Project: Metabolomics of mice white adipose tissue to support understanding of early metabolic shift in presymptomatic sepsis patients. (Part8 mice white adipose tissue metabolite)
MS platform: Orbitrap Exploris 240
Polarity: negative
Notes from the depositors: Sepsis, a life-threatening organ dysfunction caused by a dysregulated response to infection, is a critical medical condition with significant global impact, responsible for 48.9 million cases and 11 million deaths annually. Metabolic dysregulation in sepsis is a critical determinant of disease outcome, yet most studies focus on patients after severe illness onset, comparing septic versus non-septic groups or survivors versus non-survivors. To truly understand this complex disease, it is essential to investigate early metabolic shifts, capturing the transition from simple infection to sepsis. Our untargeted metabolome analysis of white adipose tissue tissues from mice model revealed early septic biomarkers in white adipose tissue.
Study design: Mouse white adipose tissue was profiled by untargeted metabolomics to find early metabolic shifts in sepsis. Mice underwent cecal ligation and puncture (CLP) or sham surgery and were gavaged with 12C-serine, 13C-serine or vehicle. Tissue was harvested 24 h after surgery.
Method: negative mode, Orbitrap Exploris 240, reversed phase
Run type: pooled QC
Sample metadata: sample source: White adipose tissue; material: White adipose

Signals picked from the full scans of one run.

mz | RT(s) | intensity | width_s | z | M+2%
147.942 | 772 | 4.3e4 | 47 | - | -
539.825 | 772 | 3.5e4 | 11 | - | -
398.887 | 772 | 3.5e4 | 7 | - | -
372.901 | 773 | 4.4e4 | 28 | - | -
450.842 | 773 | 3.6e4 | 6 | - | -
134.047 | 773 | 3.1e4 | 12 | - | -
174.865 | 774 | 3.5e4 | 3 | - | -
168.836 | 774 | 3.1e4 | 8 | - | -
132.923 | 775 | 4.0e4 | 75 | - | -
544.819 | 775 | 3.6e4 | 42 | - | -
124.891 | 775 | 3.5e4 | 9 | - | -
340.203 | 775 | 3.6e4 | 6 | - | -
146.884 | 775 | 3.5e4 | 34 | - | -
246.908 | 775 | 3.3e4 | 17 | - | -
223.901 | 776 | 1.4e5 | 20 | - | -
181.908 | 776 | 3.7e4 | 14 | - | -
164.895 | 776 | 3.7e4 | 28 | - | -
318.798 | 776 | 3.2e4 | 7 | - | -
557.871 | 776 | 3.3e4 | 7 | - | -
308.864 | 777 | 5.1e4 | 11 | - | -
276.896 | 777 | 3.5e4 | 11 | - | -
437.814 | 777 | 3.2e4 | 12 | - | -
320.834 | 778 | 3.8e4 | 3 | - | -
494.816 | 778 | 3.2e4 | 6 | - | -
260.981 | 778 | 3.2e4 | 8 | - | -
189.940 | 778 | 3.2e4 | 14 | - | -
496.790 | 778 | 3.9e4 | 41 | - | -
466.796 | 778 | 3.8e4 | 3 | - | -
417.849 | 778 | 3.6e4 | 6 | - | -
223.951 | 779 | 4.8e4 | 77 | - | -
165.844 | 779 | 4.7e4 | 14 | - | -
305.861 | 779 | 4.5e4 | 176 | - | -
306.924 | 779 | 3.2e4 | 7 | - | -
474.192 | 780 | 7.4e4 | 9 | - | -
463.890 | 780 | 4.6e4 | 20 | - | -
477.142 | 780 | 5.6e4 | 5 | - | -
669.749 | 780 | 4.7e4 | 13 | - | -
766.054 | 780 | 4.6e4 | 6 | - | -
616.769 | 780 | 3.8e4 | 9 | - | -
348.839 | 780 | 3.5e4 | 30 | - | -
454.135 | 781 | 2.1e5 | 5 | 1 | 52
464.164 | 781 | 1.8e5 | 7 | 1 | 27
487.170 | 781 | 5.0e4 | 5 | - | -
355.849 | 781 | 3.5e4 | 39 | - | -
206.855 | 782 | 3.5e4 | 14 | - | -
624.707 | 782 | 3.1e4 | 4 | - | -
592.764 | 782 | 3.1e4 | 7 | - | -
608.735 | 782 | 3.1e4 | 9 | - | -
168.836 | 782 | 3.1e4 | 24 | - | -
204.897 | 782 | 3.7e4 | 7 | - | -
216.870 | 782 | 3.1e4 | 11 | - | -
372.901 | 783 | 4.1e4 | 10 | - | -
157.863 | 783 | 3.3e4 | 10 | - | -
219.952 | 784 | 9.7e4 | 4 | - | -
556.817 | 784 | 5.5e4 | 108 | - | -
300.953 | 784 | 3.3e4 | 19 | - | -
525.772 | 784 | 3.2e4 | 7 | - | -
263.866 | 785 | 4.7e4 | 11 | - | -
598.854 | 785 | 4.0e4 | 9 | - | -
617.767 | 785 | 3.4e4 | 7 | - | -
176.949 | 786 | 3.3e4 | 10 | - | -
312.837 | 786 | 8.1e4 | 6 | - | -
241.914 | 786 | 4.7e4 | 9 | - | -
127.942 | 786 | 4.4e4 | 18 | - | -
271.874 | 786 | 3.9e4 | 16 | - | -
162.934 | 786 | 3.7e4 | 46 | - | -
305.870 | 786 | 3.7e4 | 24 | - | -
398.887 | 786 | 3.4e4 | 7 | - | -
292.883 | 786 | 3.3e4 | 31 | - | -
173.876 | 786 | 3.1e4 | 13 | - | -
124.891 | 787 | 4.9e4 | 82 | - | -
228.897 | 787 | 3.7e4 | 31 | - | -
161.885 | 787 | 3.1e4 | 6 | - | -
102.933 | 788 | 7.7e4 | 4 | - | -
349.867 | 788 | 5.1e4 | 38 | - | -
468.817 | 788 | 3.2e4 | 6 | - | -
325.907 | 789 | 3.7e4 | 7 | - | -
100.905 | 789 | 3.5e4 | 11 | - | -
403.849 | 790 | 3.6e4 | 15 | - | -
561.866 | 790 | 3.6e4 | 12 | - | -
541.824 | 790 | 4.1e4 | 34 | - | -
186.934 | 790 | 3.9e4 | 83 | - | -
86.947 | 791 | 4.1e4 | 7 | - | -
300.953 | 791 | 3.5e4 | 4 | - | -
244.884 | 791 | 3.3e4 | 20 | - | -
114.949 | 791 | 3.1e4 | 4 | - | -
102.934 | 792 | 7.1e4 | 5 | - | -
678.797 | 792 | 3.6e4 | 7 | - | -
266.897 | 792 | 3.3e4 | 11 | - | -
182.902 | 792 | 3.2e4 | 9 | - | -
462.878 | 792 | 8.9e4 | 36 | - | -
159.887 | 792 | 4.0e4 | 26 | - | -
576.862 | 792 | 3.8e4 | 18 | - | -
778.711 | 792 | 3.4e4 | 12 | - | -
214.880 | 792 | 3.3e4 | 20 | - | -
250.884 | 793 | 4.8e4 | 91 | - | -
165.844 | 793 | 4.2e4 | 6 | - | -
202.929 | 793 | 4.0e4 | 25 | - | -
365.884 | 793 | 3.5e4 | 9 | - | -
519.778 | 794 | 4.5e4 | 61 | - | -
598.855 | 794 | 4.3e4 | 10 | - | -
450.843 | 794 | 3.3e4 | 9 | - | -
260.902 | 794 | 3.3e4 | 20 | - | -
557.813 | 794 | 3.1e4 | 5 | - | -
297.925 | 794 | 4.7e4 | 47 | - | -
468.816 | 795 | 5.0e4 | 37 | - | -
223.901 | 796 | 1.4e5 | 14 | - | -
200.859 | 796 | 1.2e5 | 3 | - | -
241.914 | 796 | 7.8e4 | 3 | - | -
174.926 | 796 | 4.7e4 | 47 | - | -
312.837 | 796 | 4.4e4 | 13 | - | -
171.947 | 796 | 4.2e4 | 20 | - | -
157.863 | 796 | 3.6e4 | 3 | - | -
130.984 | 796 | 3.4e4 | 32 | - | -
678.795 | 796 | 3.4e4 | 5 | - | -
219.951 | 797 | 1.3e5 | 31 | - | -
102.934 | 797 | 7.6e4 | 11 | - | -
306.908 | 797 | 4.2e4 | 5 | - | -
312.172 | 798 | 4.9e4 | 66 | - | -
669.750 | 798 | 4.4e4 | 71 | - | -
131.944 | 798 | 3.6e4 | 14 | - | -
154.974 | 798 | 4.3e4 | 64 | - | -
320.834 | 798 | 3.2e4 | 36 | - | -
325.907 | 799 | 3.1e4 | 9 | - | -
219.950 | 800 | 1.0e5 | 5 | - | -
362.941 | 800 | 4.9e4 | 32 | - | -
522.776 | 800 | 3.6e4 | 20 | - | -
178.961 | 800 | 3.2e4 | 7 | - | -
308.864 | 800 | 3.8e4 | 23 | - | -
340.203 | 800 | 3.6e4 | 24 | - | -
302.874 | 801 | 4.7e4 | 122 | - | -
519.778 | 801 | 4.0e4 | 26 | - | -
100.953 | 801 | 3.3e4 | 13 | - | -
165.844 | 802 | 4.8e4 | 74 | - | -
157.863 | 802 | 3.9e4 | 5 | - | -
450.842 | 802 | 3.3e4 | 6 | - | -
236.920 | 802 | 3.2e4 | 33 | - | -
158.893 | 803 | 4.2e4 | 55 | - | -
266.897 | 803 | 3.3e4 | 5 | - | -
141.936 | 803 | 3.8e4 | 36 | - | -
204.974 | 803 | 3.6e4 | 10 | - | -
463.890 | 803 | 3.5e4 | 13 | - | -
147.935 | 803 | 3.3e4 | 11 | - | -
251.938 | 804 | 4.8e4 | 55 | - | -
553.876 | 804 | 3.5e4 | 26 | - | -
617.768 | 804 | 3.4e4 | 8 | - | -
159.887 | 805 | 4.8e4 | 43 | - | -
672.780 | 805 | 4.4e4 | 43 | - | -
778.712 | 805 | 4.2e4 | 5 | - | -
550.799 | 805 | 3.7e4 | 9 | - | -
276.896 | 805 | 3.5e4 | 16 | - | -
187.098 | 805 | 3.3e4 | 5 | - | -
690.750 | 805 | 3.3e4 | 13 | - | -
262.858 | 805 | 3.2e4 | 16 | - | -
212.921 | 805 | 6.2e4 | 61 | - | -
164.895 | 805 | 4.1e4 | 45 | - | -
219.951 | 806 | 1.1e5 | 12 | - | -
134.895 | 806 | 9.1e4 | 5 | - | -
241.914 | 806 | 6.2e4 | 8 | - | -
260.902 | 806 | 3.8e4 | 22 | - | -
174.952 | 806 | 3.4e4 | 51 | - | -
235.827 | 806 | 3.3e4 | 8 | - | -
102.934 | 807 | 8.1e4 | 10 | - | -
216.871 | 807 | 4.2e4 | 18 | - | -
114.949 | 807 | 3.9e4 | 11 | - | -
176.949 | 807 | 3.6e4 | 15 | - | -
136.906 | 807 | 3.4e4 | 37 | - | -
790.695 | 807 | 3.3e4 | 16 | - | -
181.907 | 807 | 3.2e4 | 10 | - | -
748.724 | 808 | 3.8e4 | 6 | - | -
324.908 | 808 | 3.3e4 | 10 | - | -
319.890 | 809 | 3.7e4 | 9 | - | -
246.908 | 809 | 4.0e4 | 13 | - | -
178.961 | 809 | 3.1e4 | 8 | - | -
417.849 | 811 | 3.2e4 | 18 | - | -
203.074 | 811 | 3.4e4 | 11 | - | -
191.946 | 811 | 3.2e4 | 9 | - | -
294.880 | 812 | 4.1e4 | 87 | - | -
278.890 | 813 | 5.0e4 | 19 | - | -
372.901 | 813 | 4.4e4 | 41 | - | -
147.939 | 813 | 4.2e4 | 245 | - | -
290.890 | 813 | 3.3e4 | 3 | - | -
539.826 | 813 | 3.1e4 | 7 | - | -
483.792 | 813 | 3.1e4 | 16 | - | -
517.779 | 813 | 3.6e4 | 33 | - | -
747.692 | 814 | 5.7e4 | 53 | - | -
365.884 | 814 | 4.1e4 | 15 | - | -
238.858 | 814 | 3.8e4 | 43 | - | -
102.934 | 815 | 7.5e4 | 3 | - | -
450.842 | 815 | 3.6e4 | 10 | - | -
218.952 | 815 | 3.4e4 | 10 | - | -
193.997 | 815 | 3.3e4 | 6 | - | -
89.941 | 815 | 3.5e4 | 29 | - | -
744.784 | 816 | 3.4e4 | 14 | - | -
300.953 | 816 | 3.3e4 | 5 | - | -
102.934 | 817 | 7.6e4 | 7 | - | -
384.874 | 818 | 4.6e4 | 74 | - | -
617.768 | 818 | 4.1e4 | 15 | - | -
535.808 | 818 | 3.3e4 | 11 | - | -
262.888 | 818 | 3.3e4 | 8 | - | -
464.803 | 819 | 4.0e4 | 83 | - | -
101.981 | 819 | 3.9e4 | 26 | - | -
598.854 | 819 | 3.5e4 | 23 | - | -
208.977 | 819 | 3.3e4 | 11 | - | -
114.949 | 819 | 3.1e4 | 5 | - | -
380.922 | 819 | 5.7e4 | 10 | - | -
462.877 | 820 | 7.0e4 | 24 | - | -
518.831 | 821 | 4.1e4 | 114 | - | -
657.749 | 821 | 5.0e4 | 12 | - | -
616.768 | 822 | 4.1e4 | 5 | - | -
256.921 | 822 | 3.1e4 | 6 | - | -
172.894 | 823 | 4.4e4 | 56 | - | -
561.865 | 823 | 3.5e4 | 4 | - | -
452.923 | 823 | 3.3e4 | 18 | - | -
257.919 | 823 | 4.3e4 | 13 | - | -
220.945 | 824 | 3.5e4 | 11 | - | -
793.691 | 825 | 5.0e4 | 39 | - | -
102.933 | 825 | 6.7e4 | 3 | - | -
101.981 | 826 | 3.7e4 | 8 | - | -
327.906 | 826 | 3.5e4 | 24 | - | -
417.849 | 826 | 3.2e4 | 5 | - | -
219.951 | 827 | 1.5e5 | 37 | - | -
223.901 | 827 | 1.5e5 | 34 | - | -
175.962 | 827 | 6.3e4 | 11 | - | -
251.915 | 827 | 4.9e4 | 21 | - | -
500.785 | 827 | 4.8e4 | 7 | - | -
218.952 | 827 | 4.5e4 | 32 | - | -
262.859 | 827 | 4.4e4 | 9 | - | -
127.942 | 827 | 4.3e4 | 36 | - | -
235.827 | 827 | 4.0e4 | 5 | - | -
199.851 | 827 | 4.0e4 | 7 | - | -
204.974 | 827 | 4.0e4 | 43 | - | -
437.814 | 827 | 3.9e4 | 25 | - | -
142.929 | 827 | 3.8e4 | 13 | - | -
350.858 | 827 | 3.5e4 | 8 | - | -
114.949 | 827 | 3.3e4 | 6 | - | -
673.742 | 827 | 4.7e4 | 77 | - | -
619.767 | 827 | 4.6e4 | 89 | - | -
271.874 | 827 | 3.5e4 | 23 | - | -
464.164 | 827 | 3.5e4 | 18 | - | -
450.843 | 827 | 3.3e4 | 10 | - | -
224.909 | 828 | 4.9e4 | 50 | - | -
166.994 | 828 | 4.3e4 | 86 | - | -
308.864 | 828 | 4.0e4 | 28 | - | -
611.718 | 828 | 3.4e4 | 13 | - | -
263.866 | 828 | 5.1e4 | 41 | - | -
193.839 | 828 | 4.2e4 | 9 | - | -
608.736 | 828 | 4.1e4 | 6 | - | -
402.851 | 828 | 3.6e4 | 15 | - | -
319.889 | 828 | 3.4e4 | 16 | - | -
102.933 | 829 | 7.2e4 | 6 | - | -
358.841 | 829 | 5.6e4 | 15 | - | -
256.868 | 829 | 4.1e4 | 28 | - | -
617.767 | 829 | 4.1e4 | 14 | - | -
394.818 | 829 | 3.7e4 | 20 | - | -
214.880 | 829 | 3.4e4 | 9 | - | -
496.790 | 830 | 4.4e4 | 77 | - | -
206.855 | 830 | 4.0e4 | 18 | - | -
320.834 | 830 | 3.7e4 | 23 | - | -
200.859 | 830 | 1.1e5 | 5 | - | -
357.922 | 830 | 5.0e4 | 81 | - | -
162.934 | 830 | 4.3e4 | 6 | - | -
174.926 | 830 | 4.1e4 | 39 | - | -
292.883 | 830 | 3.8e4 | 13 | - | -
259.872 | 830 | 3.1e4 | 5 | - | -
155.897 | 831 | 4.7e4 | 93 | - | -
276.896 | 831 | 4.4e4 | 34 | - | -
342.825 | 831 | 3.6e4 | 3 | - | -
541.824 | 831 | 3.5e4 | 16 | - | -
304.915 | 832 | 5.5e4 | 5 | - | -
333.864 | 832 | 3.2e4 | 10 | - | -
186.934 | 833 | 4.0e4 | 43 | - | -
538.801 | 833 | 3.4e4 | 26 | - | -
756.740 | 833 | 3.2e4 | 8 | - | -
538.826 | 833 | 3.2e4 | 5 | - | -
199.887 | 834 | 5.2e4 | 22 | - | -
191.946 | 834 | 4.2e4 | 23 | - | -
231.871 | 834 | 3.9e4 | 36 | - | -
102.934 | 834 | 7.6e4 | 5 | - | -
321.872 | 834 | 3.6e4 | 41 | - | -
477.778 | 835 | 3.4e4 | 3 | - | -
598.854 | 835 | 3.4e4 | 12 | - | -
474.781 | 836 | 4.9e4 | 10 | - | -
178.904 | 836 | 4.0e4 | 50 | - | -
318.798 | 836 | 3.7e4 | 37 | - | -
612.748 | 836 | 3.2e4 | 5 | - | -
657.749 | 836 | 4.6e4 | 40 | - | -
594.838 | 836 | 3.4e4 | 4 | - | -
464.802 | 837 | 4.1e4 | 9 | - | -
330.899 | 837 | 3.5e4 | 8 | - | -
285.853 | 838 | 3.9e4 | 15 | - | -
557.814 | 838 | 3.4e4 | 9 | - | -
257.920 | 838 | 4.2e4 | 24 | - | -
297.925 | 838 | 3.9e4 | 36 | - | -
451.808 | 838 | 3.8e4 | 72 | - | -
214.880 | 838 | 3.6e4 | 6 | - | -
202.929 | 838 | 3.2e4 | 5 | - | -
101.981 | 839 | 4.0e4 | 25 | - | -
748.725 | 839 | 3.9e4 | 9 | - | -
266.896 | 839 | 3.3e4 | 7 | - | -
237.959 | 840 | 3.4e4 | 8 | - | -
305.870 | 841 | 4.2e4 | 81 | - | -
519.778 | 841 | 3.7e4 | 39 | - | -
450.842 | 841 | 3.6e4 | 17 | - | -
136.906 | 841 | 3.4e4 | 30 | - | -
690.749 | 841 | 3.2e4 | 7 | - | -
187.097 | 841 | 3.1e4 | 5 | - | -
223.901 | 842 | 1.3e5 | 8 | - | -
102.934 | 842 | 7.9e4 | 7 | - | -
134.047 | 842 | 3.4e4 | 14 | - | -
624.707 | 842 | 3.3e4 | 16 | - | -
398.887 | 843 | 3.6e4 | 11 | - | -
262.858 | 843 | 3.2e4 | 13 | - | -
187.873 | 844 | 3.7e4 | 7 | - | -
403.849 | 844 | 3.6e4 | 11 | - | -
262.888 | 844 | 3.2e4 | 5 | - | -
189.940 | 844 | 3.5e4 | 12 | - | -
365.884 | 845 | 3.9e4 | 37 | - | -
417.851 | 845 | 3.4e4 | 6 | - | -
290.890 | 846 | 3.7e4 | 35 | - | -
778.711 | 846 | 3.3e4 | 8 | - | -
261.889 | 846 | 3.1e4 | 16 | - | -
133.907 | 846 | 2.0e5 | 87 | - | -
672.780 | 846 | 4.2e4 | 30 | - | -
414.851 | 846 | 3.8e4 | 54 | - | -
271.874 | 846 | 3.5e4 | 9 | - | -
146.884 | 846 | 3.4e4 | 4 | - | -
224.909 | 847 | 4.5e4 | 25 | - | -
162.934 | 847 | 3.7e4 | 11 | - | -
860.679 | 847 | 3.1e4 | 9 | - | -
189.889 | 848 | 4.4e4 | 43 | - | -
480.811 | 848 | 4.6e4 | 46 | - | -
556.720 | 848 | 3.5e4 | 21 | - | -
300.953 | 848 | 3.5e4 | 7 | - | -
756.741 | 848 | 3.1e4 | 13 | - | -
477.778 | 848 | 3.1e4 | 9 | - | -
539.825 | 849 | 3.7e4 | 4 | - | -
617.768 | 850 | 3.6e4 | 18 | - | -
624.707 | 850 | 3.5e4 | 5 | - | -
624.755 | 850 | 4.4e4 | 23 | - | -
178.904 | 850 | 3.4e4 | 6 | - | -
191.843 | 851 | 3.1e4 | 11 | - | -
102.934 | 851 | 9.1e4 | 8 | - | -
251.915 | 851 | 3.7e4 | 25 | - | -
462.878 | 852 | 7.1e4 | 13 | - | -
573.789 | 852 | 5.5e4 | 191 | - | -
204.018 | 852 | 5.0e4 | 90 | - | -
285.853 | 852 | 3.5e4 | 5 | - | -
246.908 | 852 | 3.3e4 | 5 | - | -
162.934 | 852 | 3.3e4 | 7 | - | -
327.906 | 852 | 3.2e4 | 20 | - | -
209.919 | 853 | 4.3e4 | 9 | - | -
244.884 | 853 | 3.2e4 | 10 | - | -
114.949 | 853 | 4.2e4 | 10 | - | -
338.874 | 854 | 1.6e5 | 3 | - | -
223.901 | 854 | 1.4e5 | 13 | - | -
219.951 | 854 | 1.2e5 | 10 | - | -
498.785 | 854 | 9.4e4 | 6 | - | -
222.901 | 854 | 6.2e4 | 34 | - | -
515.823 | 854 | 6.1e4 | 36 | - | -
561.865 | 854 | 4.8e4 | 19 | - | -
550.799 | 854 | 4.5e4 | 7 | - | -
306.924 | 854 | 4.3e4 | 5 | - | -
147.935 | 854 | 4.2e4 | 18 | - | -
158.893 | 854 | 3.9e4 | 11 | - | -
482.811 | 854 | 3.5e4 | 6 | - | -
259.872 | 854 | 3.5e4 | 5 | - | -
433.871 | 854 | 3.2e4 | 6 | - | -
102.933 | 855 | 8.0e4 | 14 | - | -
228.897 | 855 | 4.0e4 | 27 | - | -
407.879 | 855 | 3.3e4 | 14 | - | -
305.910 | 855 | 3.2e4 | 7 | - | -
690.749 | 856 | 3.3e4 | 7 | - | -
274.960 | 857 | 5.5e4 | 127 | - | -
468.816 | 857 | 4.4e4 | 39 | - | -
463.890 | 857 | 4.4e4 | 33 | - | -
598.854 | 857 | 4.1e4 | 53 | - | -
154.974 | 857 | 3.9e4 | 32 | - | -
394.817 | 857 | 3.8e4 | 12 | - | -
231.871 | 857 | 3.6e4 | 14 | - | -
191.946 | 857 | 3.4e4 | 5 | - | -
171.947 | 857 | 3.3e4 | 16 | - | -
306.908 | 858 | 3.9e4 | 7 | - | -
181.907 | 859 | 3.7e4 | 21 | - | -
130.984 | 859 | 3.6e4 | 38 | - | -
204.897 | 859 | 3.2e4 | 5 | - | -
793.691 | 859 | 3.5e4 | 16 | - | -
384.935 | 860 | 5.2e4 | 52 | - | -
576.863 | 860 | 4.3e4 | 55 | - | -
260.902 | 860 | 3.5e4 | 33 | - | -
343.893 | 860 | 3.5e4 | 7 | - | -
147.942 | 860 | 3.5e4 | 51 | - | -
538.802 | 860 | 3.4e4 | 39 | - | -
304.915 | 861 | 6.9e4 | 11 | - | -
610.810 | 861 | 5.3e4 | 39 | - | -
330.899 | 861 | 3.3e4 | 6 | - | -
308.864 | 862 | 3.7e4 | 22 | - | -
327.906 | 862 | 3.3e4 | 7 | - | -
199.887 | 863 | 4.2e4 | 9 | - | -
452.923 | 863 | 3.7e4 | 17 | - | -
